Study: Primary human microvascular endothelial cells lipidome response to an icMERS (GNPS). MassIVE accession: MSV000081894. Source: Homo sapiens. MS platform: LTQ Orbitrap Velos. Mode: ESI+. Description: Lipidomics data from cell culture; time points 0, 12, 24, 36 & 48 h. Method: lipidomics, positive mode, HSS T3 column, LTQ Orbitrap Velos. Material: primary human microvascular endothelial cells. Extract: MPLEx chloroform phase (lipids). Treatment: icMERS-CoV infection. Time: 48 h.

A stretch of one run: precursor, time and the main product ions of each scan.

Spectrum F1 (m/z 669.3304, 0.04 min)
125.161	2
178.882	3
193.082	3
277.316	8
292.886	2
294.163	2
295.308	77
339.959	30
369.364	3
437.130	3
443.679	2
484.465	3
537.727	2
571.308	2
595.169	2
610.563	2
613.412	3
633.940	3
638.145	2
639.453	2
649.623	4
650.942	14
652.268	100
654.315	2
658.669	2
659.721	2

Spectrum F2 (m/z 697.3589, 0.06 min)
181.192	4
209.077	7
291.836	3
305.299	22
322.012	3
323.310	100
340.033	30
349.264	3
367.215	3
409.145	5
411.228	3
423.378	4
465.286	6
507.094	3
511.275	5
542.096	4
609.151	4
617.384	4
623.275	4
634.225	5
637.540	3
652.648	4
653.839	5
661.181	4
667.625	4
679.429	18
680.398	97
697.360	4

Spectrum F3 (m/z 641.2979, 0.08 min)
137.050	3
179.144	3
214.035	2
249.238	5
258.103	3
266.108	3
267.187	52
332.879	3
340.037	22
341.304	4
342.291	3
368.782	3
452.985	3
529.132	3
542.681	4
543.396	2
556.998	3
577.539	3
578.417	3
583.212	4
594.641	3
597.061	4
605.226	3
606.371	3
619.856	3
622.039	5
623.279	16
624.257	100

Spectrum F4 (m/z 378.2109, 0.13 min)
95.070	30
97.017	73
99.032	68
111.108	26
113.049	58
115.043	44
123.098	35
130.878	28
135.161	22
138.999	30
141.074	36
142.029	34
157.084	30
229.072	22
232.894	24
248.157	53
257.259	21
273.031	24
295.189	21
315.113	43
333.036	45
334.262	24
335.164	22
336.890	21
342.324	22
343.122	31
360.137	97
361.198	100

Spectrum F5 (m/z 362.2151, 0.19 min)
92.981	12
97.020	44
98.989	36
109.029	17
111.120	23
112.875	20
115.086	27
122.979	17
124.900	10
145.056	13
148.844	14
151.007	11
168.978	9
187.044	13
201.250	11
215.260	10
217.132	16
232.162	56
233.138	10
242.126	15
299.232	53
302.206	10
305.093	13
317.192	34
326.691	14
334.272	15
344.047	28
345.083	100

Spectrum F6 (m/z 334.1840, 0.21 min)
83.042	20
91.877	13
110.895	16
113.096	23
141.067	36
142.896	13
152.881	21
158.105	14
167.125	15
168.975	22
181.998	14
185.097	14
204.032	14
208.776	14
216.190	16
220.234	16
246.184	20
257.059	13
261.059	14
271.248	21
274.270	22
275.219	13
289.184	34
290.183	34
298.153	19
299.059	32
316.224	100
317.348	65

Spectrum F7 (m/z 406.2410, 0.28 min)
97.022	17
98.870	20
101.021	19
113.063	17
122.932	32
126.854	14
136.990	21
139.091	17
142.997	14
151.106	18
157.040	30
169.032	16
187.172	21
219.142	22
271.203	15
276.275	75
305.119	17
325.238	19
343.284	31
346.068	14
357.984	14
361.128	36
362.105	16
371.026	18
374.456	15
378.334	31
388.127	65
389.253	100

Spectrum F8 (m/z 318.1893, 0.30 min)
83.095	11
95.111	12
97.123	20
99.034	23
101.076	8
109.085	14
111.019	17
113.048	22
123.141	11
127.114	17
142.974	9
157.046	34
164.114	8
165.209	10
169.102	13
225.166	12
227.034	10
240.159	7
241.187	12
242.961	12
251.245	7
255.165	16
258.888	12
260.135	8
273.194	20
282.996	13
300.187	36
301.168	100

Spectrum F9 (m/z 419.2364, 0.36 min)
95.970	24
127.079	35
154.851	22
170.122	30
205.060	16
228.241	16
265.035	27
275.198	50
289.116	20
292.275	21
293.263	24
297.225	20
299.144	15
303.022	22
315.213	28
320.891	26
338.385	26
343.307	18
356.261	86
357.198	28
361.436	17
373.252	50
374.237	75
376.104	25
378.789	23
383.275	16
401.077	100
402.195	54

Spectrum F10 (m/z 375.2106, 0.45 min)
109.080	22
113.080	20
138.855	16
227.229	19
245.243	17
248.949	22
257.200	20
260.045	23
270.238	66
271.292	20
277.204	16
293.184	86
300.078	15
302.266	61
303.250	15
311.271	17
315.261	17
319.221	21
322.143	15
330.124	79
331.230	27
332.214	20
333.399	26
339.212	15
340.341	24
341.219	29
357.128	100
358.190	88

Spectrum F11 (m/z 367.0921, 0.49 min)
97.080	2
115.137	2
137.067	3
237.296	3
253.186	2
261.176	2
277.063	2
279.140	4
289.184	2
293.111	3
305.329	3
307.260	7
308.985	100
321.064	4
330.822	3
340.098	47
349.255	21

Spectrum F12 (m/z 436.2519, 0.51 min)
97.093	8
101.082	15
113.091	14
115.019	12
128.966	8
139.181	12
157.111	13
219.212	11
227.156	8
235.961	14
273.331	17
306.250	18
339.121	8
340.890	15
351.059	11
355.178	16
357.125	8
362.356	10
376.770	19
378.421	10
379.241	15
381.329	9
391.298	100
392.159	11
393.234	10
401.377	16
418.356	48
419.320	51

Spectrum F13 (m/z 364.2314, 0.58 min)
101.094	19
110.984	18
123.097	68
125.139	21
137.120	15
141.021	28
143.164	40
169.043	53
172.997	16
174.031	16
203.165	15
206.097	17
227.912	19
232.944	16
234.229	21
251.021	39
264.126	15
276.135	37
283.275	19
300.934	48
303.283	32
305.141	15
314.056	15
328.283	20
329.140	28
345.072	15
346.171	100
347.184	67

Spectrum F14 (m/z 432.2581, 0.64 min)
85.052	16
127.122	25
149.118	22
153.185	15
157.086	17
197.919	15
211.081	14
259.204	15
274.984	53
288.950	18
302.977	18
307.198	26
321.056	24
322.963	24
335.006	17
345.231	24
369.952	42
371.026	21
373.327	16
375.242	20
387.190	26
388.457	41
389.243	17
390.104	13
394.978	20
398.030	35
415.271	86
416.263	100

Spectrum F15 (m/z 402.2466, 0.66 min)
115.112	10
142.893	22
164.942	21
211.010	15
213.111	13
271.073	15
272.298	10
280.874	10
283.143	10
285.160	22
305.088	17
311.110	14
321.031	10
326.211	13
329.186	41
340.256	40
343.199	14
344.265	27
345.076	18
347.115	11
357.282	14
358.307	41
359.089	19
362.928	11
367.347	10
368.430	11
385.082	100
386.199	54

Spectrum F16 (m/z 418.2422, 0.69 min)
99.067	18
111.111	13
113.112	10
123.120	19
125.061	10
137.039	9
151.192	8
153.006	13
157.149	21
169.131	11
171.209	18
195.096	15
231.083	11
232.133	10
287.018	8
288.152	12
295.185	9
313.295	12
341.077	14
355.155	44
358.206	30
359.248	12
373.258	38
374.051	8
383.289	28
400.376	43
401.275	100
410.458	11

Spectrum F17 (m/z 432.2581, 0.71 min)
97.051	9
111.090	8
112.899	8
123.124	9
127.107	6
153.168	5
155.135	8
168.945	6
171.206	7
181.194	7
197.088	8
216.198	5
227.161	6
302.169	9
323.069	5
327.244	6
329.244	5
335.166	8
341.191	5
344.407	5
355.246	12
369.106	22
370.107	6
387.126	26
396.218	5
397.158	14
414.126	27
415.200	100

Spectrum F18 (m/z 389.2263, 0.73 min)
154.180	17
157.125	18
159.154	14
180.977	19
202.056	14
214.081	17
269.003	17
271.220	47
279.317	20
289.143	14
291.022	32
293.970	27
301.052	17
308.301	27
315.254	45
326.351	53
327.207	21
329.302	27
331.014	28
343.238	14
344.683	14
345.303	33
346.096	16
354.309	38
362.178	14
371.347	100
372.212	75
372.860	26

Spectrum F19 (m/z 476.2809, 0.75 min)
123.165	27
137.044	12
187.223	21
217.208	21
262.964	15
281.017	12
335.152	15
346.280	12
347.222	42
357.367	24
379.012	27
390.409	19
391.087	12
392.070	13
396.390	40
398.118	27
403.298	18
414.230	27
415.203	34
416.993	27
419.487	18
431.358	55
432.160	29
432.934	20
442.276	29
459.031	100
460.235	98
460.854	16

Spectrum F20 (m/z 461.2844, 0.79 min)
155.151	31
255.288	26
289.306	90
291.022	17
297.156	15
303.229	42
307.275	51
312.251	16
321.358	19
331.697	35
338.198	18
338.830	19
376.372	18
377.237	19
399.334	21
401.319	36
403.296	45
405.331	25
413.299	16
416.258	60
416.906	22
423.201	18
426.360	40
443.169	99
444.285	100
445.005	24
452.349	29
452.984	19

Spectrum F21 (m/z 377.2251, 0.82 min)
100.026	10
101.039	17
112.092	12
113.010	12
134.990	8
157.114	12
239.072	8
261.220	19
278.971	13
282.143	7
285.176	8
303.352	14
308.343	9
314.128	23
315.067	13
316.198	10
317.253	40
319.132	14
320.203	8
331.104	18
332.096	19
333.186	22
335.333	12
337.225	9
341.370	15
342.214	29
359.076	100
360.162	50

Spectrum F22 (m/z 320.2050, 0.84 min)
95.122	14
97.118	28
99.048	16
109.132	15
113.111	15
115.147	11
141.135	12
157.097	21
159.165	9
167.094	10
172.988	12
179.190	8
181.176	15
195.131	10
213.256	8
227.014	16
235.120	16
237.226	7
241.036	7
249.193	9
257.091	17
260.062	10
263.047	8
275.134	34
278.862	11
285.158	60
302.138	43
303.108	100

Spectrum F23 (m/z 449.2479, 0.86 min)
111.122	13
113.026	21
122.985	11
141.124	10
157.071	13
215.099	19
235.176	8
249.225	10
275.075	9
320.252	24
329.044	8
346.164	15
351.879	10
352.922	12
369.311	19
373.328	8
376.181	10
387.103	36
388.993	8
391.023	10
391.913	13
404.819	29
405.785	9
406.981	13
414.497	23
415.234	20
432.246	51
433.173	100

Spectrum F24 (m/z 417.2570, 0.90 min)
121.120	22
137.096	22
155.089	25
158.196	15
193.165	14
225.198	16
243.018	18
255.269	24
257.207	14
269.030	15
273.226	19
285.092	18
287.133	23
288.118	16
319.085	18
326.060	15
329.179	31
331.062	15
353.343	19
354.245	29
357.100	60
358.019	33
361.346	59
371.299	42
372.307	67
381.926	24
399.165	94
400.306	100

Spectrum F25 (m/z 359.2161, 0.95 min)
139.002	17
141.091	15
195.112	13
206.857	8
224.994	16
227.084	12
236.133	14
239.193	13
247.300	10
249.062	28
256.197	10
266.261	11
270.867	20
278.988	12
281.213	12
282.197	8
289.188	10
296.295	25
299.147	21
300.899	21
313.169	26
314.253	10
315.128	22
323.271	20
324.207	8
339.125	11
340.947	100
342.280	66

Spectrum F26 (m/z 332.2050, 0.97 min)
81.066	5
115.059	7
125.014	6
127.021	6
141.129	6
169.077	10
173.073	4
195.002	5
197.126	4
199.208	4
201.105	8
204.100	7
205.132	5
212.064	5
213.232	5
219.270	6
227.085	6
229.184	5
241.256	10
255.200	22
261.024	8
269.095	27
287.219	49
289.104	6
290.213	4
297.207	23
314.227	14
315.232	100

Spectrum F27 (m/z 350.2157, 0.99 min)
96.973	6
106.961	9
109.050	6
123.158	14
138.074	6
139.017	11
147.157	12
177.926	8
185.085	7
187.085	9
189.049	8
195.249	8
203.052	6
205.998	8
258.018	11
261.140	6
264.862	6
276.128	18
288.267	11
290.052	17
291.363	8
306.244	12
307.213	19
308.304	8
314.187	10
315.167	17
332.131	100
333.206	52

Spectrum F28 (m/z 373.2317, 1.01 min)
97.115	13
103.134	10
121.031	9
125.149	8
185.233	12
197.190	8
231.141	9
241.031	12
243.073	17
247.129	9
254.219	28
257.280	9
261.306	8
269.183	21
273.026	27
297.117	13
301.157	8
310.246	27
313.097	14
313.910	22
326.821	11
328.319	44
329.307	25
331.205	11
345.109	12
355.192	100
356.215	68
357.144	15

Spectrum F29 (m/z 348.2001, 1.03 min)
97.038	6
98.982	11
111.063	8
115.111	9
127.093	12
129.101	7
147.089	7
155.108	9
168.993	12
179.220	6
185.047	9
192.198	8
221.118	7
231.261	13
241.018	10
243.278	8
245.163	8
260.120	7
263.108	11
266.953	27
288.038	28
297.313	7
303.369	25
304.288	7
313.222	13
320.360	7
330.279	48
331.190	100

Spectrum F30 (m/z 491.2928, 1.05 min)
113.115	8
217.186	8
221.246	8
239.168	9
250.990	14
298.272	10
317.014	8
331.099	13
333.280	20
337.232	16
361.141	11
368.024	9
370.996	8
386.199	12
387.163	16
391.077	8
400.918	11
403.219	14
431.261	19
433.472	14
445.384	11
447.181	15
455.669	11
456.273	11
459.812	16
461.279	9
473.132	100
474.243	30

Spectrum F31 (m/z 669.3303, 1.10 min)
165.205	5
167.198	6
267.314	4
277.242	12
283.080	4
295.191	98
323.043	4
325.182	5
336.350	5
340.080	34
369.355	5
379.318	4
403.173	4
409.360	5
435.176	4
484.470	6
548.905	4
569.201	5
581.635	6
583.678	9
590.964	6
607.166	6
611.443	12
613.506	11
636.266	7
650.546	20
651.245	42
652.352	100

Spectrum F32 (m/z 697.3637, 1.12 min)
210.805	6
223.236	8
263.193	8
265.131	6
305.271	28
323.310	96
340.067	12
374.724	5
437.218	10
440.097	6
453.034	6
468.206	5
481.285	5
512.410	6
527.729	5
551.620	6
559.176	6
584.994	9
600.056	6
611.738	7
634.596	10
639.278	6
647.941	6
649.143	12
653.454	10
678.094	7
679.095	23
680.382	100

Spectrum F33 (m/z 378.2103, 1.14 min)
139.079	6
151.170	8
154.964	11
172.093	6
173.053	11
174.155	7
209.044	7
221.233	8
251.315	7
264.969	11
269.280	8
279.108	8
283.245	6
288.053	7
293.098	7
303.269	5
305.018	16
310.195	9
316.266	7
319.141	19
321.221	6
333.073	11
335.270	7
337.011	7
343.374	17
344.304	8
361.144	100
362.273	11

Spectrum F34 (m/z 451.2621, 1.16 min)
99.136	18
101.026	21
123.025	10
141.138	16
169.196	9
181.191	12
199.091	8
220.244	11
225.183	10
266.215	9
295.030	9
309.075	16
328.984	10
354.892	16
363.377	10
364.337	12
365.292	11
391.116	18
391.974	14
393.144	14
394.989	17
401.432	10
407.291	33
408.752	17
416.056	23
417.183	31
434.353	100
435.280	56

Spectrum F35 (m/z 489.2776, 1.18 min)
109.084	14
121.131	11
137.067	12
153.148	10
196.105	16
197.241	9
251.725	22
256.096	16
287.350	10
298.206	9
341.252	13
348.950	14
359.230	19
369.227	19
373.174	9
391.124	21
401.176	23
412.276	25
415.974	15
426.282	18
429.281	22
431.162	9
433.245	39
443.311	27
444.173	25
471.138	100
472.400	96
481.472	11

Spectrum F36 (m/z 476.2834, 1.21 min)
123.110	5
155.058	5
169.050	5
171.179	4
177.107	5
195.208	7
215.047	7
251.079	8
255.147	5
269.198	6
283.291	6
288.277	5
295.137	6
303.283	5
329.154	6
346.247	17
395.321	6
399.475	8
413.384	14
414.236	6
417.011	5
420.262	9
431.127	13
431.983	4
433.069	7
441.316	13
458.454	17
459.289	100

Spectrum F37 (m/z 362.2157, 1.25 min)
95.117	4
97.116	12
99.002	17
101.115	8
107.066	6
111.115	6
113.093	12
123.141	14
139.110	5
157.138	5
168.987	5
181.147	5
199.250	4
232.255	9
267.227	8
271.249	5
299.199	25
302.215	4
303.064	5
308.369	4
315.249	4
317.186	42
319.026	4
327.284	8
343.327	4
344.176	25
345.171	100
346.047	8

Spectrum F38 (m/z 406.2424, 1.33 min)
97.128	14
109.055	19
111.099	13
123.111	23
125.078	10
139.107	8
153.056	9
154.199	11
172.922	8
187.182	11
191.223	9
227.130	8
228.996	11
267.012	8
276.223	54
285.091	10
318.120	9
319.297	9
325.272	16
333.102	10
343.222	44
361.270	28
362.212	9
371.346	20
377.959	8
388.079	100
389.170	65
397.298	10

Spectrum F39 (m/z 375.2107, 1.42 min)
122.983	9
141.135	9
169.103	7
171.220	13
187.172	7
235.233	13
243.102	10
244.840	6
246.991	8
253.179	7
255.180	15
256.881	6
270.298	19
271.113	8
275.342	13
277.168	13
291.286	7
298.178	6
302.147	13
312.164	15
315.277	5
330.364	8
339.145	13
340.061	9
347.223	8
357.079	100
358.130	60
367.334	15

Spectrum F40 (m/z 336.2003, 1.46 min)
77.084	9
97.092	41
99.084	11
106.978	10
112.997	16
123.167	56
135.983	12
137.095	16
152.104	11
167.157	10
169.222	9
173.149	10
179.191	18
194.839	11
215.181	10
219.155	12
221.789	15
223.138	13
254.169	13
277.297	28
278.198	25
289.079	32
291.185	27
310.855	17
318.296	90
319.173	100
320.317	22
321.100	15

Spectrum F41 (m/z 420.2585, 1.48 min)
101.127	7
111.137	16
113.103	11
127.139	16
143.186	9
157.196	13
211.201	11
212.060	11
213.069	8
215.780	7
276.186	12
290.318	22
300.887	9
307.381	7
319.188	8
323.066	12
339.297	12
357.239	59
358.059	8
361.121	23
369.268	9
375.285	12
376.711	13
378.725	9
385.262	50
402.404	64
403.236	100
414.767	10

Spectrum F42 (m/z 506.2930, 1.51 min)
125.099	32
153.181	16
155.133	19
169.088	23
185.212	16
191.067	12
205.186	23
213.044	20
230.066	17
276.147	13
288.049	19
343.277	13
374.390	12
375.323	12
376.248	42
381.006	13
385.386	18
408.203	19
417.213	15
431.311	28
443.330	56
447.193	14
460.706	20
461.360	34
462.206	20
471.372	47
488.183	100
489.253	63

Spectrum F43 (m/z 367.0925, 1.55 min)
123.044	6
137.051	5
149.028	3
165.148	2
195.126	3
203.239	2
221.092	2
237.133	4
241.288	2
247.301	2
253.075	5
265.222	3
275.246	4
277.135	3
279.132	4
303.367	6
305.346	3
307.118	8
307.787	2
309.034	100
309.783	2
321.296	8
322.269	3
323.229	6
331.292	8
340.153	37
349.134	38
350.125	7

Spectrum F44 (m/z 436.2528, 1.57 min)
99.069	24
113.086	13
115.112	15
142.039	16
151.179	12
171.162	12
232.095	18
246.294	11
255.279	13
304.228	12
306.277	21
323.198	12
335.198	11
337.324	17
339.214	15
357.261	11
373.301	16
375.220	13
376.919	14
378.008	22
378.898	12
385.314	13
391.295	100
392.095	20
401.101	42
404.272	12
417.958	55
419.171	94

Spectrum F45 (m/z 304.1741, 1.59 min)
107.111	3
113.152	8
115.142	3
123.131	2
139.177	5
155.032	3
156.951	4
167.083	2
169.200	7
171.128	2
183.182	5
185.977	3
186.970	4
203.120	2
207.175	3
211.130	5
227.171	4
229.051	4
241.148	14
243.284	3
250.091	2
258.245	4
259.197	7
260.246	3
262.247	5
264.867	3
278.890	3
287.070	100

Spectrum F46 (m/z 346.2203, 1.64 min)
101.089	6
102.128	2
115.147	4
125.120	8
145.093	3
165.125	4
177.053	10
183.212	5
195.113	4
217.092	2
237.155	2
244.080	4
251.112	4
258.938	3
265.227	5
269.183	4
283.220	13
286.302	5
287.167	3
293.289	4
295.278	8
301.210	33
302.027	2
305.016	2
307.080	4
328.282	24
329.273	100

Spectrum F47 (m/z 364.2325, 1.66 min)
99.137	12
111.141	22
115.124	35
123.156	25
125.163	10
139.147	22
141.188	10
142.954	16
157.152	10
169.196	44
173.074	17
189.085	12
191.049	14
202.177	10
221.143	17
251.163	28
270.130	12
275.220	12
283.245	9
291.271	14
301.306	49
308.338	10
317.161	11
319.135	10
320.263	10
329.319	33
346.385	100
347.281	54

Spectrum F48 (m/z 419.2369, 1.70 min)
95.078	9
123.133	13
127.115	7
135.121	8
178.053	15
195.118	10
253.155	7
266.197	7
275.089	31
289.103	19
293.138	28
331.201	8
336.976	10
338.185	12
342.285	13
343.296	8
345.097	14
347.331	9
356.392	16
370.931	8
373.419	11
374.281	36
375.189	8
384.278	19
391.449	11
401.223	100
402.239	25
408.997	10

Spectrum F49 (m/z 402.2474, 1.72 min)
109.108	7
123.130	10
157.009	7
159.185	8
248.234	8
260.767	8
271.096	15
285.088	8
301.084	10
302.986	10
304.102	8
305.316	11
320.901	9
326.302	7
327.147	10
329.182	14
340.197	21
340.915	8
343.021	14
347.232	9
357.231	18
358.218	45
359.137	12
368.359	11
375.072	8
380.940	13
385.308	100
386.241	33

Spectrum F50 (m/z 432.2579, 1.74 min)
85.114	12
123.124	10
124.061	7
127.136	14
141.143	14
169.072	7
267.032	7
271.288	9
275.212	27
279.230	15
285.054	8
289.172	23
313.108	11
322.953	32
335.069	12
344.182	12
345.114	9
346.021	12
370.354	13
371.289	21
372.947	20
375.277	11
388.243	15
389.108	13
397.393	22
415.030	54
416.192	100
417.089	11

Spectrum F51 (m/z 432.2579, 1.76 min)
113.076	6
115.103	5
123.106	7
127.017	5
130.887	4
153.201	8
177.136	6
209.219	6
285.243	4
297.283	5
301.127	4
302.128	6
321.024	8
323.053	7
329.315	5
341.224	6
342.370	4
347.075	5
351.309	6
355.327	10
369.258	13
375.078	4
379.296	6
381.340	5
387.237	23
395.361	4
397.236	22
415.368	100
